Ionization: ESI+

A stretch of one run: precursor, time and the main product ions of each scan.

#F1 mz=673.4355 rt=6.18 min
143.0766:666 146.0965:713 243.1465:642 254.0290:666 264.9518:975 278.8625:737 395.4531:642 431.2607:856 556.7977:856 576.4092:690 589.1478:737 605.2419:713 640.9665:785 657.3853:832 658.3567:666 670.4130:808 670.9619:785 671.4293:999

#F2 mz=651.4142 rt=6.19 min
89.0574:33 126.1057:34 133.0853:143 144.0780:32 146.1004:51 155.0969:35 177.1159:43 184.0749:53 189.0472:38 221.1344:43 276.1651:42 390.0314:32 585.8652:32 634.4016:48 648.9385:73 649.3914:37 649.4479:75 651.4111:999

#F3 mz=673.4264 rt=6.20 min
89.0590:70 117.0906:48 133.0868:78 161.1181:50 177.1228:59 243.1575:50 333.1882:45 383.2865:48 397.2077:63 542.3221:53 575.4224:45 622.0240:58 633.9901:58 670.4299:69 670.9467:108 671.3438:52 671.4521:81 673.4232:999

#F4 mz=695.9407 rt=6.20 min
95.0887:98 175.0857:114 177.1069:79 193.1589:119 199.1306:103 221.1351:141 265.1342:109 265.1714:114 287.9461:95 413.2217:87 535.1021:90 676.7328:87 684.4354:111 692.9271:128 692.9592:174 693.3881:90 693.4525:521 695.9413:999

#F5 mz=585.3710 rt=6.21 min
102.0668:32 111.0728:35 133.0863:77 166.0907:52 177.1093:55 221.1376:32 257.1905:42 303.1310:47 331.0001:41 377.0169:33 477.0559:33 558.0291:55 574.8669:36 575.3792:37 582.3679:100 582.8938:70 583.3765:41 585.3730:999

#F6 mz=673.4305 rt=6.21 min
97.0906:27 133.0851:54 177.1142:26 221.1358:88 254.1397:26 304.9078:32 356.2655:26 397.2371:30 526.1229:29 549.5310:26 633.3630:32 646.0276:39 662.4361:45 662.9004:27 670.4160:77 670.9377:127 671.4349:32 673.4255:999

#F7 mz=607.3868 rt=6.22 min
85.0981:28 89.0600:73 99.1174:31 133.0874:82 177.1133:45 221.1364:33 239.1549:25 243.1668:20 323.2304:21 345.2463:21 354.7129:20 488.1721:23 516.3161:20 596.3984:38 604.3725:31 604.9103:135 605.4173:163 607.3869:999

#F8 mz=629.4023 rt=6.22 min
80.0572:32 89.0587:49 102.0656:23 133.0865:23 177.1124:48 208.1321:24 221.1393:29 232.1285:23 298.1784:29 309.2062:31 562.5306:26 566.7435:22 605.0665:22 618.9120:22 626.4000:64 626.9121:62 627.4243:48 629.3979:999

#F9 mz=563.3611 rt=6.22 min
85.1010:32 89.0581:106 99.1187:29 126.1342:31 133.0865:87 155.0950:30 166.0880:37 205.0895:31 210.1147:53 354.2203:43 537.2931:31 547.2937:38 552.8615:36 560.3457:119 560.8853:94 561.3569:56 561.3965:103 563.3587:999

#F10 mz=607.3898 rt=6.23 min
80.0534:26 85.0985:31 89.0583:35 127.1454:22 133.0852:99 155.0992:38 175.0990:25 177.1120:82 199.1251:32 232.1282:26 243.1513:30 483.3126:22 505.2935:42 516.3289:19 596.3882:32 604.8983:91 605.4116:68 607.3839:999

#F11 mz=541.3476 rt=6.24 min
102.0691:26 124.0671:32 133.0466:27 133.0811:41 155.0958:80 177.1105:74 210.1155:27 243.0381:27 243.1515:48 353.2273:38 488.5237:33 500.7694:38 530.8582:28 538.3325:94 538.3936:27 538.8381:86 539.3570:60 541.3463:999

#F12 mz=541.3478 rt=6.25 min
133.0837:87 155.1000:65 173.1382:27 177.1116:92 199.1187:54 212.1351:26 221.1422:24 232.1234:26 265.1694:50 321.2686:27 366.1568:27 399.0028:25 411.2212:30 456.1983:24 527.3506:25 528.9409:26 539.3511:32 541.3484:999

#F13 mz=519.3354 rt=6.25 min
89.0566:96 133.0848:73 160.9548:33 163.0221:42 177.1104:69 223.1410:36 227.0738:32 329.0035:38 365.3185:45 371.8723:36 401.3320:34 459.2420:39 505.9608:36 516.3212:75 516.8183:65 517.3646:59 517.4318:36 519.3331:999

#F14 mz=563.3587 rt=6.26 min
89.0584:18 133.0868:78 168.1074:38 177.1131:40 199.1276:52 221.1357:28 243.1532:29 251.0803:18 258.0849:17 301.2218:20 461.7715:24 472.2970:18 515.6506:40 552.8944:23 560.3509:71 560.8761:63 561.3922:45 563.3580:999

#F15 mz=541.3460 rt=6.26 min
80.0553:22 89.0581:61 127.1450:26 133.0850:74 164.1037:40 177.1110:48 221.1393:26 266.1724:24 276.1563:41 279.2089:23 298.1689:23 347.1624:23 450.7825:26 534.2753:26 538.3381:72 538.8385:38 539.3636:26 541.3471:999

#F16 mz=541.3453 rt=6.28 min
89.0613:30 133.0876:46 146.0948:16 155.1046:19 176.1937:16 177.1113:101 199.1207:17 221.1405:27 243.1477:29 254.1528:28 395.2919:19 437.8807:17 518.9619:22 520.3060:16 538.3278:77 538.8588:52 539.3573:59 541.3458:999

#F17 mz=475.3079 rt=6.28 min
89.0598:53 113.1279:27 133.0883:119 145.0195:31 155.0997:126 177.1070:70 188.1033:26 199.1264:36 221.1414:30 233.0816:34 261.1537:51 265.1523:30 290.1902:37 373.2297:42 391.1638:35 457.3255:30 473.3401:33 475.3047:999

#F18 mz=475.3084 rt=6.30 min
89.0586:74 102.0688:45 127.1509:47 133.0852:91 155.1001:43 177.1074:68 199.1246:62 207.0563:39 221.1372:83 246.0125:38 373.2176:69 378.2204:47 472.3002:107 472.7939:91 472.8239:78 473.3009:45 473.3496:105 475.3083:999

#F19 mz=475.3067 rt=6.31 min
85.0981:42 89.0607:56 120.0741:28 124.0815:28 133.0853:30 144.0801:55 155.1027:29 168.1068:52 221.1376:27 245.8712:27 289.1605:29 355.2608:28 454.2660:38 472.2992:37 472.8031:78 473.3074:54 473.3481:246 475.3045:999

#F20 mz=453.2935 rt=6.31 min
87.0422:49 89.0582:81 99.1178:52 133.0853:111 155.1013:40 177.1095:74 210.1223:35 231.0867:38 279.7044:30 357.1771:32 393.3138:44 397.2781:34 411.1581:34 431.0389:42 450.7977:71 451.2868:89 451.7833:35 453.2942:999

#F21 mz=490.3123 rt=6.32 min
89.0578:67 90.0631:38 133.0892:54 177.1145:51 178.1122:37 182.8615:39 191.1367:37 201.1439:39 273.2135:42 294.7129:47 343.8553:52 470.9451:42 473.2172:40 487.2985:94 487.3610:544 487.8000:87 488.3633:232 490.3097:999

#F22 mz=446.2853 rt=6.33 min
89.0579:88 124.0832:23 133.0868:74 177.1115:31 177.1271:21 178.1141:19 232.1395:19 277.0978:26 333.1935:24 343.2986:20 358.9810:19 420.1781:20 435.2901:21 443.3385:149 443.7798:97 444.2786:22 444.3399:121 446.2852:999

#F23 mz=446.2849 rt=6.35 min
85.0979:27 89.0583:54 133.0868:91 179.1147:30 188.1088:27 221.1379:29 293.1444:26 351.2009:30 352.1981:30 369.2869:26 369.3481:27 420.0506:30 439.6977:37 443.2798:31 443.3376:148 443.7763:115 444.3315:146 446.2833:999

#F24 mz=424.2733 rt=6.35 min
85.0997:26 86.1047:37 89.0608:33 98.0555:34 123.1259:26 131.0802:30 133.0885:66 171.0773:30 177.1113:57 188.1116:36 218.1010:35 232.1281:26 244.1628:41 270.0658:29 401.2445:28 421.7601:38 421.8024:31 424.2704:999

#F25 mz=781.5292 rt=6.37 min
89.0601:6 105.0638:6 126.0869:6 184.0763:9 233.0692:5 320.7286:6 383.1306:5 387.2657:7 399.7512:5 408.4639:6 639.1557:6 685.4945:5 737.5115:5 740.4121:5 766.4818:6 778.5735:10 781.5295:999

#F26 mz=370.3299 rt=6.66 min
88.0738:156 95.0834:62 106.0846:690 114.0519:246 131.0802:999 132.0838:86 191.0289:67 203.0522:65 211.0603:88 248.9180:114 282.2823:104 309.2836:189 335.1850:65 347.7273:67 348.6645:109 353.9703:67 357.4341:78 370.3280:576

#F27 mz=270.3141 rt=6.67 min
85.0985:22 113.1314:26 125.0955:30 164.9157:27 167.1797:35 187.1233:26 210.0721:27 214.9945:32 251.0897:27 270.3176:999

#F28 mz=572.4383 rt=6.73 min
177.1157:69 231.1337:55 371.2302:54 382.7405:54 388.2860:999 388.7870:475 397.2895:97 407.2504:84 413.3803:52 417.0504:54 425.2634:65 441.8416:57 550.0081:69 553.4303:87 554.4357:65 570.4572:272 570.8591:76 572.4390:593

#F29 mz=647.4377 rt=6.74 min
111.0850:73 188.1467:75 211.2055:65 231.2182:80 270.3144:115 272.1780:70 332.2308:70 391.3170:65 407.2624:160 442.2349:120 443.2294:70 454.1659:75 485.2827:68 514.6543:60 621.7975:75 638.0955:65 644.0055:150 647.4356:999

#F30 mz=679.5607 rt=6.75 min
89.0565:70 105.0592:38 142.0633:31 184.0853:29 220.1405:27 309.1235:28 310.6972:38 311.2495:47 313.0677:29 333.0390:35 391.2941:999 392.2973:228 393.2946:48 467.2601:32 676.4839:29 677.3965:41 677.4680:82 677.5203:49

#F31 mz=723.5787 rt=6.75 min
135.1166:37 136.0063:34 139.0317:33 184.0818:37 194.1615:30 212.9335:28 345.1926:32 354.3030:28 355.2817:999 356.2878:125 357.2928:59 388.7723:29 391.2896:65 392.3116:39 520.3575:34 663.4623:38 720.4937:31 721.4707:176

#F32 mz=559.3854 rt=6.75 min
130.9993:53 196.1126:57 278.1604:60 314.2830:55 391.2936:96 405.1870:66 407.2618:98 462.3538:66 503.2014:55 519.3021:49 522.5709:55 526.3419:64 538.3687:60 555.8488:80 556.3965:57 557.1444:49 557.3431:64 559.3823:999

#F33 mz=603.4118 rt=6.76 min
181.1908:52 238.1869:72 270.3133:56 303.1772:61 391.2920:110 392.3189:72 399.2594:65 407.2946:67 412.3771:76 413.3035:52 559.3832:67 580.1414:61 583.3600:99 597.0797:54 599.8834:72 600.3820:99 601.4167:67 603.4069:999

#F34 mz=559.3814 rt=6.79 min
121.1021:55 133.0866:42 155.1039:72 176.0643:42 181.0839:55 187.1461:47 222.1595:53 271.2456:45 381.1852:47 381.3551:47 383.2917:42 391.1137:47 407.2698:49 448.4125:64 547.1807:47 555.8684:59 556.2745:64 559.3847:999

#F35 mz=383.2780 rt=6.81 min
109.1007:82 113.0698:107 155.1870:88 189.1675:80 231.1600:58 254.1605:60 283.8439:60 303.1767:60 305.1930:80 340.8603:60 361.7808:82 365.1993:58 365.3153:52 369.4545:55 383.2774:999

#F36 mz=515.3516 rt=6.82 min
147.0870:48 180.1422:38 279.2847:43 314.2773:38 371.3306:36 381.1935:39 395.3087:43 447.3605:39 461.8079:43 471.2876:45 473.2922:52 484.2769:38 485.3391:30 490.3129:41 490.7915:36 512.4321:39 513.3458:52 515.3549:999

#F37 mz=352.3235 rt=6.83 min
95.0867:999 99.0777:309 107.0869:549 137.1315:450 141.1297:324 143.1075:309 177.0037:324 252.9907:324 268.1098:366 281.1479:380 288.0226:338 297.9949:366 317.2892:309 327.1591:352 328.9966:478 331.3101:380 335.3005:478 339.0059:436

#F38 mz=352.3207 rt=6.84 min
103.0476:396 109.1064:999 121.1002:520 123.1166:520 138.1478:520 151.0881:375 198.1356:437 219.0755:562 240.1374:687 245.0686:396 283.1555:437 285.1525:375 303.1852:458 328.0047:416 331.2992:541 335.2787:624 335.3079:500

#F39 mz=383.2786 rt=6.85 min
97.0975:78 114.0542:72 121.0980:61 154.9385:64 163.9347:53 237.0036:58 242.9309:44 310.3174:58 331.2136:64 344.2275:44 359.3356:67 363.3439:55 381.1670:53 381.3314:83 383.2776:999

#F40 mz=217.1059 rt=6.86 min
133.9280:59 195.1155:75 217.1048:999

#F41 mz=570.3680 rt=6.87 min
100.9505:55 117.0903:80 133.0822:107 141.1254:58 199.1283:64 210.1175:60 285.2836:62 288.9313:87 348.6746:69 415.2444:62 461.2590:71 498.1473:60 529.3385:62 551.3167:78 567.8945:104 568.3273:67 568.6787:91 570.3646:999

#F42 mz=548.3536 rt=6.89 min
134.0884:56 142.0918:59 164.9175:56 177.1119:145 199.1207:80 253.1342:68 256.2645:61 257.2329:77 322.2648:65 374.7846:72 393.2745:105 394.3692:87 407.8828:59 514.3787:91 545.3686:119 546.3652:119 546.3999:89 548.3549:999

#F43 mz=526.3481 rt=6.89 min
89.0607:100 98.9861:51 124.0863:42 133.0750:42 177.1052:39 178.1142:44 195.1201:39 209.0922:41 227.1239:42 243.1466:66 261.1494:46 291.8921:56 338.2616:51 375.1928:56 452.8446:54 504.0584:41 524.3398:59 526.3410:999

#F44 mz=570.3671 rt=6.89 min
181.1290:61 194.0847:67 211.1126:70 267.1786:88 329.3040:79 362.9906:91 372.2194:61 372.9823:70 453.0019:67 488.2869:73 512.3212:79 526.9959:70 527.2523:67 543.2180:93 560.8926:64 567.3254:137 568.3500:102 570.3643:999

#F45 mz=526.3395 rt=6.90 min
125.1306:34 231.1414:42 270.3153:39 308.2324:34 310.3203:34 313.1898:35 327.2022:31 341.2310:30 355.2812:28 371.3536:34 385.2096:30 409.1872:34 478.3761:30 497.3309:35 500.1716:38 515.8413:42 523.3206:51 526.3408:999

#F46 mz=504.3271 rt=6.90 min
102.0684:46 117.0891:75 133.0861:60 176.9828:53 207.0253:46 247.1793:53 253.9469:49 283.1103:66 327.1863:60 395.7289:48 443.3206:49 493.8354:88 501.3267:149 501.3751:169 501.8232:71 502.3586:73 502.3824:68 504.3280:999

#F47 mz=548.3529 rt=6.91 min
155.0981:111 193.0501:58 252.9791:52 270.1066:52 275.0788:66 381.2276:58 395.3422:72 439.7649:72 444.3064:60 481.2632:52 486.9852:66 492.0952:56 537.3575:54 545.4034:348 546.3605:139 546.4003:89 546.7349:81 548.3575:999

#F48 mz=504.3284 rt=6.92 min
87.0429:55 103.0812:34 105.0716:31 113.0749:47 144.0801:68 199.1293:49 227.0658:31 269.0404:34 342.0441:31 395.2166:31 444.3701:35 486.3804:41 493.3352:34 501.3213:70 501.3768:72 502.3235:39 502.3570:68 504.3279:999

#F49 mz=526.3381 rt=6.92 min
89.0617:103 133.0868:121 177.1154:70 184.0763:51 188.1079:76 197.2472:53 221.1376:62 226.1535:62 261.1834:74 271.3289:60 341.3081:68 445.1828:58 507.0969:51 523.1263:62 523.8564:62 524.4048:58 524.8287:66 526.3405:999

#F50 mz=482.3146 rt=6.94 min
83.0858:21 89.0569:28 164.1109:17 166.0787:17 177.1089:36 199.1207:20 221.1394:36 311.3219:19 373.2250:26 415.2430:19 461.2965:16 471.3138:24 471.8281:26 479.2959:25 479.8073:24 480.3017:23 480.7169:25 482.3135:999

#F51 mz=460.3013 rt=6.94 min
105.0756:27 133.0858:86 139.1124:18 155.1032:46 177.1119:27 210.1157:30 237.1105:20 244.0253:19 334.6989:19 373.1837:18 415.3483:19 425.3221:18 439.3134:20 441.3268:30 444.3669:33 457.2790:26 457.3539:31 460.3000:999

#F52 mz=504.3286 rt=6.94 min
83.0833:56 85.0268:58 87.0424:48 123.1222:54 166.0883:62 188.1128:120 250.1839:66 277.1595:73 364.1028:56 391.2177:62 427.2405:73 501.2931:52 501.3261:129 501.3752:177 501.8422:89 502.3520:64 502.3762:91 504.3243:999

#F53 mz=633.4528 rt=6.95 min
137.0087:67 159.1167:63 184.0751:54 194.0571:43 287.0194:48 336.1966:48 352.1848:44 359.2154:61 399.2937:44 453.3324:41 538.9277:41 613.3305:43 622.0140:41 628.0735:57 629.3218:41 630.3940:57 631.3989:57 633.4531:999

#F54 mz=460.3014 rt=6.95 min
89.0623:18 133.0850:42 145.1017:25 164.1028:25 177.0936:21 221.1354:17 276.1587:17 278.2367:19 351.2037:16 352.7600:22 446.2764:18 449.3104:39 450.3113:20 457.3000:25 457.3457:52 457.7903:37 458.3527:23 460.3016:999

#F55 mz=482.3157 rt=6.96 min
81.0705:36 113.0764:45 133.0837:78 141.1700:64 168.1084:39 178.1250:39 229.0447:36 331.2534:48 333.1853:36 399.0754:45 402.8953:40 421.3368:59 440.2357:40 465.3864:50 471.3182:39 479.3032:92 480.3121:40 482.3131:999

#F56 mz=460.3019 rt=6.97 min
89.0587:54 133.0956:42 137.1335:29 139.1499:25 141.0327:28 142.1346:27 155.0964:39 210.1476:66 229.2020:37 248.1035:29 254.1397:40 373.1690:31 397.3558:44 424.3289:31 439.3492:51 457.2914:58 457.3408:68 460.3027:999

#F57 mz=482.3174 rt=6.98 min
85.0940:32 117.0858:42 163.0198:33 210.1196:50 250.9620:30 255.1692:47 266.1735:48 272.9614:47 285.2807:37 341.2119:47 357.2365:55 365.1163:33 373.2097:73 468.2791:52 471.8192:45 479.3076:43 480.7611:40 482.3140:999

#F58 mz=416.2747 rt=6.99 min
89.0594:66 124.0822:74 129.0993:140 133.0898:99 168.1093:63 173.1101:107 175.1521:69 177.1053:63 269.1891:69 310.3029:82 311.3141:148 314.2127:80 331.2096:154 333.1974:91 354.3498:85 378.3215:80 414.3161:91 416.2745:999

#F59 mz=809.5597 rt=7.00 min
184.0702:6 313.2076:7 353.2739:10 407.0383:8 414.1967:6 425.2306:5 437.2206:7 606.4646:6 613.3226:6 655.3453:5 675.3857:6 709.1260:6 767.1946:6 781.2402:6 792.3679:6 805.6074:8 806.6035:10 809.5590:999

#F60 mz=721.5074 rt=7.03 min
718.5616:5 721.5084:999

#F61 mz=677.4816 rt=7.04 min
677.4805:999

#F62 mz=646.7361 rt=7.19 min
102.0682:96 184.0682:91 227.1638:78 282.0374:68 290.9252:73 423.3640:83 442.3656:88 508.3752:83 619.8783:103 626.4015:103 639.7488:103 643.4429:101 643.4937:91 644.0103:305 644.7276:98 645.0577:106 645.0857:96 646.7367:999

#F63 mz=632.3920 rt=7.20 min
113.0470:135 144.0811:161 150.1049:86 193.1486:86 253.1320:109 277.0998:112 285.2170:97 364.7948:90 378.2312:123 388.7863:105 403.2464:112 431.2452:112 539.5401:109 557.3774:112 572.2864:90 628.8959:131 629.4525:146 632.3924:999

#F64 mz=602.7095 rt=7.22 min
85.1020:109 89.0611:101 121.0376:145 133.0843:113 144.0800:145 168.1024:109 210.1191:173 232.1308:137 245.0677:109 263.1537:145 276.1555:169 349.1853:121 369.9725:101 563.2706:101 567.3088:121 600.7111:109 601.0699:105 602.7037:999

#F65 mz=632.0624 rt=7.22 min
166.0900:98 168.1121:92 177.1140:136 189.1131:92 191.7697:111 207.0319:89 227.1296:89 235.2001:92 254.1508:250 327.8636:95 409.2651:114 501.3566:161 549.3402:92 629.0516:104 630.0668:237 630.3938:117 630.4528:111 632.0575:999

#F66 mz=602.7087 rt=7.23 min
89.0586:101 104.0795:49 133.0849:101 144.0780:108 191.7695:55 210.1210:78 221.1435:48 232.1309:63 243.1441:46 265.1453:57 478.6838:69 480.0989:52 490.7641:46 568.0710:52 595.4193:57 599.4351:77 601.0499:126 602.7107:999

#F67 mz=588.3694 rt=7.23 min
102.0663:175 155.1059:152 173.0800:147 181.0852:120 210.1153:203 223.1667:133 228.7993:152 258.1490:147 278.7156:133 307.9501:138 359.2164:138 379.2914:124 421.2466:189 478.0297:170 558.0233:170 579.0494:124 586.4291:147 588.3720:999

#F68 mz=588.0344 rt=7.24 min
89.0592:45 120.0805:43 144.0804:56 188.1053:103 199.1215:34 210.1145:71 221.1192:68 232.1225:79 353.8661:38 375.2152:37 441.3170:37 505.9587:37 580.7018:71 585.4243:58 586.0139:41 586.0631:49 586.3632:82 588.0329:999

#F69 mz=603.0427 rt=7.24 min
131.0729:74 166.0921:77 175.0956:108 248.8359:77 248.9004:63 289.1589:88 331.2321:72 369.2427:117 404.9258:70 485.3905:70 486.8037:70 545.4307:83 574.6446:79 595.7134:103 600.7081:79 601.0646:261 601.3716:74 603.0435:999

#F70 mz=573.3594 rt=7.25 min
80.0548:51 124.0435:49 124.0838:75 144.0814:65 221.1413:61 235.7938:54 253.1379:49 254.1463:46 279.8311:52 322.2416:46 451.0954:48 491.2503:46 512.2868:55 512.8622:54 536.4567:49 561.1423:48 571.4017:52 573.3546:999

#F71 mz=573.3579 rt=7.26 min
124.0806:30 133.0842:91 155.1017:27 156.0986:30 177.1121:31 188.0986:37 250.8015:44 279.8238:34 322.7413:37 362.2461:30 378.2162:30 550.1382:31 566.0325:59 571.1331:29 571.3115:42 571.3539:47 571.6903:77 573.3575:999

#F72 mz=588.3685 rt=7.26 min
84.0889:65 133.0865:144 164.9579:83 177.1143:93 210.1360:81 219.1118:134 344.2316:67 354.9051:67 367.2736:67 491.2773:89 558.0169:79 572.3917:85 575.1152:81 581.0302:71 585.3821:108 586.0383:91 586.3757:173 588.3685:999

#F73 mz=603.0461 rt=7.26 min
133.0882:100 155.0978:97 156.9905:78 161.1219:122 181.0388:81 190.1202:100 195.0855:81 257.8242:88 273.1856:103 405.2698:103 418.3390:88 475.9846:119 551.1575:85 558.6777:106 588.0874:94 600.6972:125 601.4016:172 603.0413:999

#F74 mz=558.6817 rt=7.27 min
85.1009:21 89.0585:38 133.0834:42 173.0820:21 177.1160:22 188.1023:25 210.1157:42 221.1399:32 276.1613:22 309.1715:45 413.2489:23 521.2859:28 538.8290:28 551.6784:37 556.6791:83 556.9677:31 557.0058:24 558.6810:999
